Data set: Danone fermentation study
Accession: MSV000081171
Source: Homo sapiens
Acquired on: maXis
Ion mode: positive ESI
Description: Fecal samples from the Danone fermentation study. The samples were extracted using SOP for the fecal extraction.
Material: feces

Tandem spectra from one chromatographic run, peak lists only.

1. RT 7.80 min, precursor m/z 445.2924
93.0658(0.083)
107.0869(0.077)
132.9834(0.065)
137.1336(0.053)
164.1467(0.074)
197.1328(0.127)
210.9355(0.059)
213.0049(0.053)
225.1792(0.107)
231.0881(0.056)
241.0152(0.065)
249.0480(0.068)
318.0819(0.047)
344.8014(0.050)
386.2813(0.053)
400.3584(0.101)
405.2899(0.053)
411.3532(0.074)
427.3593(0.098)
430.2821(0.047)
430.6719(0.053)
442.4560(0.065)
443.3345(0.166)
443.3729(0.086)
445.2965(1.000)

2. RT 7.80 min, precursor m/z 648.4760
117.0900(0.254)
118.0945(0.027)
142.9518(0.027)
145.0950(0.027)
146.1113(0.068)
173.9232(0.026)
175.1336(0.335)
176.1342(0.030)
193.1227(0.023)
204.1535(0.096)
205.1603(0.032)
211.1462(0.030)
214.0470(0.024)
233.1755(0.068)
234.1756(0.034)
262.2022(0.096)
263.1763(0.027)
291.2155(0.034)
299.2031(0.029)
319.6953(0.025)
336.6860(0.023)
337.1059(1.000)
338.1067(0.178)
585.3163(0.026)
641.4214(0.027)
645.3852(0.033)
645.4726(0.027)
646.5007(0.024)

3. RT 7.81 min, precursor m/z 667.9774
115.0762(0.160)
117.0925(0.474)
159.1356(0.171)
175.1332(0.415)
186.1246(0.603)
215.1482(0.495)
233.1726(0.390)
241.9956(0.129)
244.1654(0.474)
273.1899(0.348)
302.2107(0.254)
302.7025(0.143)
323.0876(0.265)
325.1990(0.296)
361.1953(0.157)
365.1361(0.484)
447.2939(0.265)
503.3185(0.136)
505.3354(0.174)
563.3654(0.153)
657.4821(0.213)
659.4663(0.157)
659.9410(0.209)
659.9772(0.136)
664.5895(0.150)
665.4310(1.000)
666.4406(0.324)
667.9764(0.725)

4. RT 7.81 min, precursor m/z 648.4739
87.0438(0.038)
101.0980(0.024)
117.0913(0.303)
146.1136(0.070)
149.0630(0.022)
175.1314(0.144)
176.1395(0.030)
204.1527(0.047)
233.1733(0.128)
261.0456(0.026)
262.1972(0.027)
291.2249(0.036)
336.9636(0.022)
337.1041(1.000)
338.1096(0.085)
339.1189(0.024)
641.3961(0.024)
645.4879(0.020)
645.8933(0.022)

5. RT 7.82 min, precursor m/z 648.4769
99.0792(0.072)
101.0958(0.029)
108.0893(0.040)
115.0759(0.065)
117.0907(0.313)
137.1088(0.192)
146.1107(0.026)
157.1211(0.027)
166.1275(0.052)
173.1170(0.025)
175.1340(0.368)
204.1546(0.218)
205.1574(0.035)
215.1629(0.029)
233.1753(0.243)
234.1873(0.029)
262.1956(0.086)
291.2144(0.093)
320.2432(0.022)
337.1055(1.000)
338.1082(0.230)
425.2992(0.025)
451.2432(0.023)
466.3389(0.021)
494.8733(0.024)
645.4398(0.040)
646.4116(0.021)

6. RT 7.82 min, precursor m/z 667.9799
87.0466(0.231)
101.0959(0.178)
117.0933(0.379)
175.1337(1.000)
186.1255(0.409)
215.1476(0.451)
233.1750(0.375)
244.1662(0.371)
270.7099(0.307)
273.1869(0.314)
273.6943(0.299)
292.2006(0.167)
313.1836(0.205)
313.2050(0.220)
325.2133(0.205)
357.2601(0.205)
365.1440(0.250)
389.2523(0.144)
447.3010(0.151)
523.3812(0.144)
572.9229(0.174)
659.4558(0.307)
661.4541(0.151)
665.3464(0.159)
665.4361(0.803)
666.1962(0.182)
666.4418(0.458)
667.9788(0.833)

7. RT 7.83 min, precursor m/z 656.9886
81.0313(0.314)
86.0938(0.120)
87.0435(0.298)
101.0932(0.228)
115.0750(0.141)
117.0902(1.000)
137.1035(0.138)
157.1209(0.175)
166.1098(0.117)
175.1362(0.597)
186.1041(0.169)
197.1142(0.169)
215.1444(0.443)
233.1797(0.317)
244.1628(0.302)
273.1888(0.145)
302.2077(0.178)
331.2084(0.200)
337.1044(0.126)
338.1113(0.123)
338.2311(0.120)
371.2437(0.172)
389.2617(0.169)
411.2366(0.154)
429.2804(0.154)
447.2959(0.237)
505.3369(0.305)
545.3682(0.206)

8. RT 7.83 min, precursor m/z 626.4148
87.0444(0.118)
89.0639(0.041)
117.0902(0.105)
137.1329(0.049)
164.9272(0.044)
175.1400(0.126)
185.1058(0.054)
186.1321(0.042)
204.1287(0.049)
205.1959(0.044)
258.1633(0.057)
319.2056(0.060)
325.2131(0.044)
389.2536(0.057)
413.5032(0.044)
417.1952(0.047)
447.2979(0.049)
505.3381(0.057)
507.4232(0.060)
557.0378(0.051)
579.3140(0.062)
616.4185(0.044)
621.1328(0.049)
623.4081(0.074)
623.9384(0.141)
624.4460(0.114)
624.4960(0.059)
626.4091(1.000)

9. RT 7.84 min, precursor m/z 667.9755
99.0801(0.253)
101.0990(0.145)
117.0902(0.847)
175.1316(0.385)
186.1213(0.510)
204.1541(0.206)
215.1467(0.668)
233.1732(0.234)
244.1651(0.485)
255.1591(0.134)
270.7121(0.223)
273.1866(0.231)
302.2037(0.415)
313.2008(0.142)
325.1989(0.242)
331.2210(0.148)
331.7133(0.150)
349.2579(0.212)
357.2615(0.184)
360.2479(0.139)
365.1339(0.279)
366.1395(0.181)
389.2522(0.418)
659.4696(0.273)
659.9797(0.136)
665.4337(0.758)
666.4456(0.568)
667.9839(1.000)

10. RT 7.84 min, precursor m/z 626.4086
87.0431(0.233)
99.0805(0.098)
115.0706(0.075)
115.0869(0.130)
170.9623(0.086)
174.8816(0.095)
175.1333(0.084)
200.1324(0.121)
229.1449(0.092)
258.1628(0.081)
261.1041(0.190)
279.1802(0.104)
297.0991(0.101)
339.1230(0.084)
385.2405(0.084)
447.3189(0.118)
525.2961(0.092)
578.7854(0.092)
580.3608(0.098)
603.4149(0.210)
603.9282(0.101)
622.9706(0.109)
623.3607(0.118)
623.3987(0.089)
623.4882(0.104)
623.9423(0.167)
624.4185(0.164)
626.4103(1.000)

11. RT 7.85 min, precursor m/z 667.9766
117.0922(0.919)
157.1277(0.205)
175.1319(0.690)
186.1271(0.452)
215.1465(0.248)
233.1762(0.229)
244.1673(0.981)
255.1613(0.209)
270.7073(0.243)
273.1870(0.428)
291.2188(0.438)
302.2134(0.233)
313.2386(0.310)
325.1949(0.419)
365.1320(0.376)
389.2474(0.367)
421.7344(0.224)
445.2772(0.305)
447.2987(0.238)
505.3377(0.428)
563.3795(0.238)
621.4357(0.214)
659.4551(0.205)
659.9644(0.214)
665.4343(1.000)
666.3813(0.305)
666.4382(0.581)
667.9728(0.952)

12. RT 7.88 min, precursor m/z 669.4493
81.0323(0.233)
115.0691(0.099)
117.0922(0.321)
118.1576(0.091)
159.1413(0.115)
175.1338(0.152)
186.1234(0.142)
215.1454(0.134)
215.1673(0.102)
233.1724(0.203)
244.1641(0.177)
273.1926(0.179)
302.2076(0.112)
313.2012(0.099)
323.0802(0.118)
325.1993(0.219)
365.1425(0.208)
386.7475(0.104)
390.2455(0.088)
407.2021(0.241)
408.2074(0.102)
445.2870(0.107)
666.4105(0.091)
666.4492(0.112)
666.9693(0.179)
667.4074(0.195)
667.4882(0.155)
669.4515(1.000)

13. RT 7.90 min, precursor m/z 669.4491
115.0686(0.039)
117.0940(0.069)
137.0103(0.059)
149.0619(0.064)
175.1331(0.065)
185.1099(0.072)
214.1382(0.110)
215.1608(0.064)
233.1719(0.075)
273.2034(0.043)
302.2054(0.082)
325.1975(0.083)
336.0931(0.039)
365.1360(0.155)
387.2607(0.042)
430.8165(0.039)
505.3888(0.040)
616.9636(0.047)
621.3989(0.038)
658.9647(0.038)
659.4705(0.048)
661.2504(0.045)
666.4525(0.157)
666.9645(0.082)
667.3961(0.056)
667.4592(0.094)
669.4532(1.000)

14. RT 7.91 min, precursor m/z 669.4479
99.0787(0.093)
117.0915(0.067)
175.1336(0.147)
185.1113(0.124)
214.1402(0.108)
232.9955(0.096)
233.1747(0.145)
243.1673(0.098)
272.1806(0.104)
293.2201(0.063)
325.2001(0.165)
331.2270(0.137)
337.1223(0.069)
340.2415(0.069)
365.1281(0.074)
388.2535(0.076)
407.2008(0.174)
444.1096(0.072)
445.2797(0.104)
446.3190(0.083)
564.3953(0.069)
621.4162(0.078)
659.4675(0.130)
666.4340(0.083)
666.6987(0.069)
666.9584(0.122)
667.4840(0.152)
669.4471(1.000)

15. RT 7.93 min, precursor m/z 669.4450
81.0326(0.029)
115.0779(0.042)
117.0898(0.088)
156.0994(0.055)
185.1190(0.041)
187.0212(0.051)
214.1346(0.050)
215.1269(0.032)
233.1735(0.077)
244.1654(0.038)
272.1896(0.031)
278.9979(0.028)
283.2646(0.031)
302.7060(0.031)
312.2627(0.032)
325.1933(0.044)
365.1356(0.101)
401.2029(0.031)
519.7037(0.029)
619.4316(0.035)
621.4384(0.030)
650.6553(0.040)
666.4760(0.057)
666.9642(0.043)
667.4692(0.097)
667.5176(0.063)
667.7062(0.035)
669.4466(1.000)

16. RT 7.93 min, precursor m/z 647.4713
87.0847(0.028)
99.0812(0.061)
108.0849(0.031)
111.0463(0.026)
115.0768(0.105)
175.1348(0.138)
215.1471(0.029)
222.1406(0.033)
223.0364(0.038)
233.1758(0.076)
286.8431(0.027)
295.2607(0.031)
309.2922(0.028)
336.6586(0.028)
337.1062(1.000)
338.1115(0.149)
394.2581(0.028)
403.2340(0.028)
421.2403(0.030)
450.1319(0.031)
502.5222(0.031)
516.3320(0.028)
604.9239(0.028)
644.3528(0.045)
644.3983(0.060)
645.3693(0.034)
645.4934(0.098)
645.9509(0.034)

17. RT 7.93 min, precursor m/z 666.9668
186.1235(0.142)
213.1222(0.183)
214.1300(0.133)
254.9588(0.142)
255.1559(0.162)
273.1672(0.117)
279.0622(0.117)
301.2090(0.129)
325.1995(0.383)
325.6733(0.167)
327.1208(0.117)
327.2108(0.129)
355.3687(0.112)
365.1301(0.246)
381.8575(0.154)
401.2218(0.188)
429.1779(0.154)
495.2631(0.125)
505.3259(0.129)
506.8713(0.129)
582.4026(0.112)
619.3638(0.117)
661.7814(0.137)
663.4325(0.267)
664.7969(0.133)
664.9402(0.129)
665.4359(1.000)
666.9705(0.233)

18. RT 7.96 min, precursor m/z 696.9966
117.0897(1.000)
157.1199(0.441)
158.1035(0.210)
175.1345(0.350)
186.1262(0.510)
189.1241(0.203)
214.1152(0.238)
226.1628(0.266)
279.7115(0.203)
280.2119(0.210)
284.2303(0.259)
302.7147(0.294)
331.2281(0.217)
337.1029(0.203)
338.1065(0.280)
360.0850(0.294)
365.1451(0.357)
385.2818(0.245)
423.3706(0.238)
487.3634(0.203)
645.0684(0.238)
645.3923(0.252)
670.3680(0.203)
688.5247(0.315)
691.0116(0.210)
693.5402(0.343)
694.7706(0.280)
697.0016(0.741)

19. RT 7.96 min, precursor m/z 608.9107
87.0419(1.000)
145.0856(0.641)
163.1431(0.222)
177.1154(0.214)
203.1267(0.641)
223.1482(0.222)
227.0932(0.239)
229.1479(0.231)
233.1777(0.470)
261.1696(0.556)
267.0790(0.214)
287.1966(0.461)
325.2099(0.214)
337.1179(0.385)
338.1183(0.222)
395.2666(0.316)
432.7907(0.248)
434.1784(0.282)
527.8246(0.222)
563.0267(0.291)
563.4139(0.273)
588.3802(0.282)
591.6801(0.291)
605.3425(0.342)
605.9822(0.222)
606.4182(0.376)
607.3012(0.282)
608.9065(0.556)

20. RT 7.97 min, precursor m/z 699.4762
81.0297(0.021)
99.0802(0.020)
115.0722(0.018)
117.0902(0.078)
175.1354(0.066)
186.1242(0.043)
215.1416(0.059)
233.1764(0.031)
235.1637(0.015)
273.1897(0.035)
291.2166(0.026)
302.2160(0.024)
331.2126(0.014)
337.1045(0.034)
429.2843(0.016)
446.3341(0.012)
459.3229(0.021)
637.3618(0.020)
688.4736(0.017)
688.9924(0.038)
689.4888(0.022)
689.9897(0.034)
696.9979(0.111)
697.4411(0.025)
697.5055(0.084)
699.4792(1.000)

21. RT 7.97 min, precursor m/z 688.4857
81.0309(0.206)
99.0794(0.257)
117.0896(1.000)
118.0915(0.146)
123.1143(0.104)
163.0092(0.113)
175.1349(0.454)
186.1237(0.537)
210.9354(0.107)
215.1264(0.209)
215.1469(0.340)
216.8575(0.113)
233.1724(0.331)
242.1472(0.104)
244.1638(0.269)
262.1936(0.161)
273.1884(0.236)
291.2170(0.164)
302.2094(0.319)
309.2268(0.113)
314.2328(0.119)
389.2624(0.188)
407.3039(0.149)
505.3322(0.254)
679.4552(0.102)
685.4866(0.137)
686.3256(0.102)
686.5017(0.224)

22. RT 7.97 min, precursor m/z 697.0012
101.0762(0.135)
115.0758(0.158)
117.0927(0.382)
135.1003(0.112)
175.1320(0.181)
186.1263(0.227)
191.7708(0.105)
215.1286(0.184)
233.1638(0.164)
273.1879(0.151)
302.2115(0.168)
313.1968(0.135)
337.1090(0.237)
383.2055(0.132)
407.2940(0.105)
448.3016(0.138)
493.3532(0.128)
505.3438(0.237)
597.5653(0.158)
647.1002(0.118)
688.4880(0.178)
689.5150(0.141)
695.4507(0.102)
696.9980(1.000)

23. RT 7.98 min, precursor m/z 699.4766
81.0311(0.012)
101.0969(0.017)
117.0909(0.063)
118.0879(0.014)
175.1292(0.026)
186.1251(0.043)
215.1459(0.039)
233.1809(0.024)
234.1758(0.012)
235.1642(0.020)
244.1622(0.033)
273.1882(0.031)
291.2198(0.017)
302.7108(0.018)
313.1982(0.017)
331.2448(0.017)
337.1114(0.020)
389.2523(0.015)
389.2794(0.018)
418.2860(0.014)
476.3545(0.012)
505.3302(0.026)
659.4554(0.012)
688.4801(0.023)
696.9979(0.171)
697.5009(0.137)
697.6611(0.013)
699.4778(1.000)

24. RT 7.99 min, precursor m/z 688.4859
81.0306(0.367)
101.0967(0.255)
117.0920(1.000)
118.0923(0.114)
175.1300(0.438)
176.1381(0.109)
177.1413(0.117)
186.0994(0.109)
186.1248(0.405)
215.1471(0.462)
233.1751(0.321)
244.1644(0.696)
264.1819(0.144)
273.1849(0.174)
291.2154(0.277)
331.1953(0.109)
349.2519(0.120)
360.2447(0.147)
360.7570(0.196)
447.2937(0.272)
448.2890(0.114)
479.2699(0.125)
503.3260(0.109)
505.3322(0.242)
550.8524(0.117)
563.3772(0.125)
679.4529(0.168)
688.4920(0.239)

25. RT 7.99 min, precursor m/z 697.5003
101.0975(0.171)
115.0714(0.113)
117.0913(1.000)
175.1346(0.262)
186.1221(0.247)
215.1479(0.542)
233.1763(0.156)
244.1686(0.113)
251.1832(0.091)
273.1880(0.131)
291.2339(0.113)
337.1038(0.164)
360.2327(0.136)
371.2432(0.161)
389.2466(0.156)
390.2492(0.116)
505.3334(0.146)
523.5654(0.111)
573.4518(0.113)
622.4434(0.093)
688.4768(0.123)
688.9741(0.144)
693.6705(0.101)
694.3874(0.091)
695.4877(0.098)
695.9608(0.131)
697.4964(0.524)

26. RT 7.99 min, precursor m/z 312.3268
88.0754(0.040)
101.0974(0.036)
105.0319(0.060)
125.0651(0.043)
131.0864(0.074)
133.0993(0.026)
142.9344(0.040)
144.1356(0.023)
149.0587(0.455)
155.1297(0.046)
157.8693(0.050)
240.2171(0.023)
267.1349(0.033)
270.2872(0.043)
272.8439(0.023)
303.1595(0.040)
310.3140(0.027)
310.3420(0.029)
312.3280(1.000)

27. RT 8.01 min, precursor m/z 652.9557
87.0433(0.022)
203.1292(0.020)
258.1656(0.023)
337.1045(1.000)
338.1085(0.253)
515.3344(0.021)
632.4304(0.021)
644.4457(0.023)
652.9536(0.029)

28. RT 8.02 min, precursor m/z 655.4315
87.0450(0.119)
126.9396(0.056)
203.1296(0.059)
206.1406(0.080)
229.1430(0.068)
234.1705(0.057)
258.1651(0.043)
283.2671(0.043)
292.2194(0.046)
337.1028(0.951)
337.9964(0.046)
338.1089(0.645)
339.1152(0.079)
345.2466(0.080)
413.3268(0.049)
430.2884(0.051)
430.7762(0.049)
563.3837(0.043)
648.4177(0.043)
649.4283(0.043)
649.6414(0.054)
652.3829(0.068)
652.7609(0.046)
652.9521(0.054)
653.4094(0.051)
653.4612(0.153)
653.5990(0.077)
655.4332(1.000)

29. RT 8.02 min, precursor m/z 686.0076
81.0303(0.373)
87.0426(0.241)
99.0798(0.229)
101.0947(0.120)
115.0781(0.102)
117.0906(1.000)
157.1050(0.199)
157.1190(0.203)
159.1393(0.104)
175.1342(0.402)
186.1244(0.596)
204.1539(0.102)
215.1449(0.695)
233.1757(0.434)
244.1640(0.295)
273.1866(0.446)
291.2182(0.165)
331.2256(0.114)
389.2516(0.249)
429.2866(0.127)
447.2984(0.209)
505.3314(0.323)
563.3755(0.245)
604.4132(0.161)
621.4120(0.207)
677.4619(0.127)
679.4582(0.177)
682.4254(0.114)

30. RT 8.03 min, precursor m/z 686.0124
81.0310(0.300)
101.0931(0.237)
108.0854(0.101)
117.0906(1.000)
157.1195(0.178)
159.1396(0.115)
175.1323(0.560)
186.1252(0.946)
215.1467(0.337)
233.1718(0.368)
244.1664(0.571)
262.1957(0.111)
273.1893(0.187)
291.2147(0.102)
302.2138(0.188)
313.1984(0.171)
331.2061(0.215)
332.2109(0.092)
371.2367(0.108)
389.2535(0.311)
447.2951(0.241)
505.3355(0.172)
506.3383(0.149)
563.3760(0.145)
619.4038(0.104)
621.4221(0.097)
622.4239(0.104)
679.4572(0.244)

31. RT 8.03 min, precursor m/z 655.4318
87.0450(0.193)
109.1020(0.067)
119.9984(0.067)
131.0235(0.073)
186.1306(0.098)
196.9251(0.062)
229.1359(0.064)
232.2191(0.067)
258.1042(0.078)
283.1741(0.062)
287.1854(0.064)
320.7406(0.076)
337.0550(0.087)
337.1062(0.709)
338.1088(1.000)
339.1006(0.089)
356.0507(0.064)
360.2516(0.062)
545.7980(0.067)
562.6439(0.069)
604.3459(0.064)
632.4263(0.135)
641.4630(0.071)
646.4464(0.071)
652.0547(0.080)
652.4581(0.104)
653.4579(0.198)
655.4321(0.780)

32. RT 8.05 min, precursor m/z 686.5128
81.0311(0.122)
87.0456(0.205)
99.0806(0.240)
101.0984(0.131)
115.0705(0.120)
117.0908(1.000)
157.1072(0.232)
159.1348(0.154)
175.1355(0.481)
186.1259(0.301)
204.1525(0.183)
215.1460(0.652)
233.1736(0.285)
235.1574(0.127)
244.1652(0.512)
251.1916(0.174)
273.1922(0.367)
302.2097(0.218)
331.2229(0.292)
387.2362(0.122)
389.2527(0.345)
447.2890(0.494)
483.3430(0.140)
505.3383(0.143)
563.3826(0.209)
564.3885(0.145)
619.3962(0.131)
679.4535(0.287)

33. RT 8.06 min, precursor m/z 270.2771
85.0632(0.036)
95.0867(0.028)
149.0698(0.034)
155.0414(0.039)
164.9284(0.031)
182.9390(0.033)
217.1908(0.040)
242.0884(0.040)
252.2646(0.025)
253.1787(0.042)
270.2801(1.000)

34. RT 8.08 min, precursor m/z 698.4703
117.0926(0.171)
157.1247(0.177)
175.1349(0.168)
186.1228(0.100)
233.1789(0.077)
243.1647(0.110)
244.1642(0.063)
273.1888(0.063)
302.2051(0.135)
311.3002(0.054)
313.2007(0.053)
331.2353(0.094)
337.1017(0.128)
340.2361(0.071)
360.2433(0.061)
383.2058(0.064)
389.2549(0.056)
503.3148(0.071)
505.3429(0.144)
563.3866(0.083)
621.4233(0.122)
688.0003(0.057)
688.4920(0.088)
688.9918(0.085)
695.9871(0.120)
696.4845(0.125)
696.6732(0.056)
698.4707(1.000)

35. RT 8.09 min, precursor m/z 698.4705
101.0952(0.058)
117.0914(0.111)
131.0744(0.041)
156.0996(0.038)
185.1156(0.041)
217.1872(0.042)
233.1779(0.054)
244.1698(0.042)
273.1831(0.049)
279.1524(0.038)
302.2110(0.048)
313.2021(0.057)
337.1046(0.040)
388.2377(0.038)
445.8583(0.043)
447.2810(0.068)
453.3471(0.041)
505.3379(0.106)
561.3570(0.079)
679.3900(0.051)
679.4562(0.069)
679.4933(0.040)
688.9880(0.081)
689.0905(0.043)
695.9535(0.059)
696.0203(0.064)
696.4892(0.156)
698.4730(1.000)

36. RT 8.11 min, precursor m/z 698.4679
81.0309(0.031)
117.0900(0.043)
121.1092(0.032)
175.1297(0.031)
184.0720(0.048)
185.1147(0.073)
215.1478(0.034)
235.1622(0.041)
243.1595(0.076)
309.7249(0.047)
311.2997(0.056)
329.2419(0.033)
337.1046(0.070)
359.0851(0.035)
369.2314(0.037)
386.8378(0.051)
389.2585(0.038)
503.3200(0.038)
505.3360(0.033)
602.4155(0.042)
621.4174(0.031)
695.4917(0.034)
695.9892(0.151)
696.4498(0.052)
696.5010(0.077)
698.4697(1.000)

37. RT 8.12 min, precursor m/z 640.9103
87.0441(0.541)
99.1114(0.046)
101.0632(0.080)
200.1224(0.069)
201.1223(0.055)
203.1289(0.063)
207.8808(0.041)
233.1659(0.055)
242.2859(0.061)
261.1709(0.041)
274.0974(0.043)
310.2884(0.043)
312.2987(0.054)
316.7094(0.057)
325.1962(0.138)
332.8373(0.051)
337.1025(0.270)
357.2512(0.047)
475.2709(0.067)
533.3264(0.081)
540.3626(0.044)
569.9387(0.047)
598.8168(0.067)
617.9005(0.049)
637.9319(0.185)
638.4360(0.167)
638.9391(0.087)
640.9153(1.000)

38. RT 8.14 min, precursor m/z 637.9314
81.0309(0.248)
87.0439(0.844)
117.0939(0.168)
168.0822(0.202)
222.1580(0.101)
229.1487(0.220)
239.9044(0.092)
243.1550(0.101)
279.0295(0.122)
287.1786(0.089)
309.2814(0.104)
325.1981(0.300)
326.2125(0.113)
326.9990(0.089)
337.1046(0.193)
338.1194(0.135)
413.3823(0.122)
515.3276(0.141)
589.3680(0.095)
631.9399(0.101)
634.5752(0.223)
634.9148(0.095)
635.2654(0.138)
635.4103(0.162)
635.4713(0.147)
635.5863(0.196)
635.9585(0.092)
637.9301(1.000)

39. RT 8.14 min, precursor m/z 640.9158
81.0327(0.106)
87.0441(0.699)
89.0567(0.099)
121.0125(0.072)
145.0888(0.058)
155.0229(0.059)
163.0816(0.076)
190.1167(0.056)
200.1292(0.059)
203.1251(0.191)
233.1779(0.072)
316.2066(0.058)
325.1966(0.139)
326.2013(0.182)
331.2131(0.059)
337.1016(0.339)
371.2169(0.056)
374.2556(0.065)
425.7743(0.058)
617.4111(0.130)
621.4158(0.059)
637.4341(0.061)
637.9354(0.418)
638.4353(0.202)
638.9287(0.085)
639.2075(0.065)
639.4077(0.149)
640.9178(1.000)

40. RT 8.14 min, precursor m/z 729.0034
81.0307(0.064)
117.0908(0.119)
132.0669(0.036)
166.1293(0.050)
175.1328(0.084)
184.0405(0.036)
184.0719(0.141)
186.1231(0.063)
215.1460(0.055)
233.1742(0.088)
248.1750(0.040)
331.2202(0.060)
337.1054(0.064)
340.7130(0.047)
429.2837(0.051)
561.3589(0.041)
621.4150(0.038)
705.4327(0.040)
718.5497(0.044)
725.1627(0.036)
725.4952(0.078)
725.6105(0.220)
726.0163(0.151)
726.5229(0.226)
726.6224(0.060)
727.0201(0.103)
727.4741(0.054)
729.0031(1.000)

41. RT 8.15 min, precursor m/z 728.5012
81.0308(0.027)
99.0798(0.042)
115.0760(0.021)
117.0903(0.091)
184.0569(0.031)
184.0746(0.078)
215.1396(0.024)
233.1750(0.061)
244.1668(0.029)
273.1874(0.045)
302.2057(0.037)
313.1996(0.033)
337.1044(0.064)
365.1341(0.025)
407.6635(0.021)
563.3729(0.027)
717.5056(0.033)
718.0096(0.048)
718.5125(0.023)
724.6118(0.149)
724.9726(0.038)
725.4727(0.074)
725.6039(0.105)
725.9011(0.023)
726.0186(0.216)
726.5215(0.151)
726.5948(0.024)
728.4968(1.000)

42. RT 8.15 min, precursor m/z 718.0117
81.0310(0.179)
117.0901(1.000)
135.1028(0.069)
157.1055(0.118)
175.1330(0.385)
186.1238(0.477)
207.0298(0.071)
215.1437(0.191)
233.1764(0.555)
244.1615(0.248)
249.1362(0.067)
251.2007(0.074)
261.1100(0.109)
262.1975(0.067)
273.1611(0.069)
273.1879(0.189)
291.1943(0.088)
291.2137(0.113)
295.2111(0.069)
302.2102(0.078)
320.2349(0.124)
337.1015(0.227)
389.2474(0.069)
419.3093(0.076)
487.3250(0.099)
621.4196(0.076)
665.6350(0.086)
715.5122(0.080)

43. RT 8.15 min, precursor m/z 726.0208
99.0823(0.083)
115.0771(0.075)
117.0903(0.376)
166.1266(0.085)
175.1286(0.122)
215.1494(0.135)
233.1754(0.181)
236.1626(0.059)
244.1652(0.300)
273.1895(0.123)
331.2268(0.103)
337.1054(0.063)
349.2532(0.075)
360.2531(0.073)
428.3139(0.066)
447.2990(0.129)
505.3397(0.160)
533.0580(0.059)
679.4649(0.062)
717.5245(0.070)
718.0168(0.068)
723.3880(0.186)
723.5035(0.093)
723.6043(1.000)
724.0448(0.073)
724.3996(0.075)
724.4658(0.164)
726.0260(0.402)

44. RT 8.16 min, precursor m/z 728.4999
99.0792(0.024)
115.0768(0.030)
117.0903(0.090)
157.1051(0.019)
166.1267(0.021)
175.1346(0.062)
184.0727(0.076)
186.1228(0.021)
215.1442(0.028)
233.1748(0.040)
244.1645(0.019)
331.2288(0.028)
337.1006(0.053)
371.2407(0.019)
389.2497(0.028)
448.3041(0.022)
505.3377(0.018)
563.3735(0.020)
679.4541(0.023)
717.5058(0.036)
718.0319(0.023)
724.6068(0.043)
724.9729(0.026)
725.6024(0.016)
725.8459(0.021)
726.0210(0.107)
726.5180(0.146)
728.4972(1.000)

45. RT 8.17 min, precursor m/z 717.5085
81.0296(0.143)
89.0584(0.138)
115.0769(0.143)
117.0688(0.136)
117.0920(0.922)
118.0949(0.102)
175.1344(1.000)
184.0756(0.114)
186.1246(0.403)
215.1474(0.532)
233.1756(0.359)
244.1647(0.376)
265.1859(0.131)
273.1866(0.410)
291.2172(0.254)
302.2130(0.194)
302.7102(0.145)
306.2790(0.114)
331.2293(0.149)
337.1038(0.114)
371.2420(0.167)
389.2522(0.243)
389.7690(0.118)
447.2915(0.160)
505.3378(0.160)
563.3793(0.140)
679.4700(0.111)
715.4998(0.122)

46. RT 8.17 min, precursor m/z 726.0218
117.0918(0.937)
159.1361(0.208)
175.1311(0.539)
184.0750(0.507)
233.1774(0.710)
270.7192(0.312)
273.1956(0.521)
291.2237(0.285)
302.2117(0.285)
337.1041(0.430)
337.2799(0.181)
361.1236(0.186)
389.2645(0.412)
447.2895(0.380)
487.3371(0.204)
674.1899(0.222)
715.5232(0.226)
717.5069(0.348)
718.9642(0.186)
722.4929(0.190)
722.6392(0.186)
723.3448(0.181)
723.4002(0.439)
723.5972(0.837)
723.6579(0.213)
724.4055(0.204)
724.4761(0.651)
726.0210(1.000)

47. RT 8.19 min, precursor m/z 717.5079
99.0799(0.224)
115.0740(0.103)
117.0910(1.000)
118.0985(0.131)
175.1330(0.442)
184.0735(0.103)
186.1242(0.654)
215.1024(0.094)
215.1497(0.403)
233.1761(0.429)
244.1688(0.289)
273.1860(0.367)
302.2088(0.118)
313.1993(0.108)
331.2260(0.225)
331.7296(0.084)
349.2587(0.097)
389.2525(0.175)
429.2896(0.103)
447.3001(0.209)
505.3387(0.141)
507.3399(0.088)
563.3699(0.138)
564.3776(0.148)
621.4150(0.171)
622.4114(0.098)
662.4528(0.134)
679.4537(0.110)

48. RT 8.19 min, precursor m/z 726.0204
81.0314(0.238)
99.0823(0.230)
101.0957(0.159)
117.0920(0.678)
159.1410(0.182)
175.1334(0.535)
186.1232(0.248)
215.1474(0.307)
233.1712(0.302)
244.1694(0.402)
273.1890(0.338)
302.7067(0.289)
313.2008(0.223)
331.2351(0.223)
389.2542(0.279)
429.2724(0.151)
447.2932(0.194)
505.3311(0.161)
563.3795(0.205)
621.4273(0.289)
679.4617(0.146)
717.5220(0.164)
723.3934(0.171)
723.4723(0.199)
723.5480(0.161)
723.6072(0.182)
724.4662(0.509)
726.0234(1.000)

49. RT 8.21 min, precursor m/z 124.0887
83.0618(0.031)
124.0861(1.000)

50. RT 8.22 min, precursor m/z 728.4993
99.0795(0.015)
101.0949(0.025)
117.0908(0.054)
118.0969(0.019)
157.1238(0.015)
175.1335(0.048)
184.0739(0.013)
186.1254(0.045)
215.1461(0.056)
233.1768(0.019)
244.1692(0.022)
273.1898(0.043)
302.2104(0.033)
331.2327(0.015)
331.7328(0.014)
360.2558(0.015)
389.2668(0.029)
447.2941(0.016)
505.3266(0.018)
563.3693(0.020)
717.5126(0.028)
718.0065(0.031)
718.5177(0.018)
724.9813(0.026)
725.4799(0.023)
726.0225(0.172)
726.5247(0.121)
728.4994(1.000)

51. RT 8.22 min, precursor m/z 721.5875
81.0311(0.235)
87.0461(0.098)
99.0786(0.149)
100.0844(0.111)
101.0942(0.104)
117.0898(0.503)
118.0929(0.091)
157.1040(0.101)
157.1223(0.102)
175.1355(0.409)
186.1253(0.403)
215.1441(0.217)
233.1733(0.123)
244.1672(0.167)
273.1890(0.134)
302.2098(0.125)
302.7095(0.117)
313.2019(0.130)
389.2517(0.159)
447.2850(0.098)
505.3323(0.172)
506.3366(0.097)
562.3600(0.117)
563.3767(0.258)
621.4154(0.126)
679.4556(0.221)
717.5168(0.122)
721.5874(1.000)
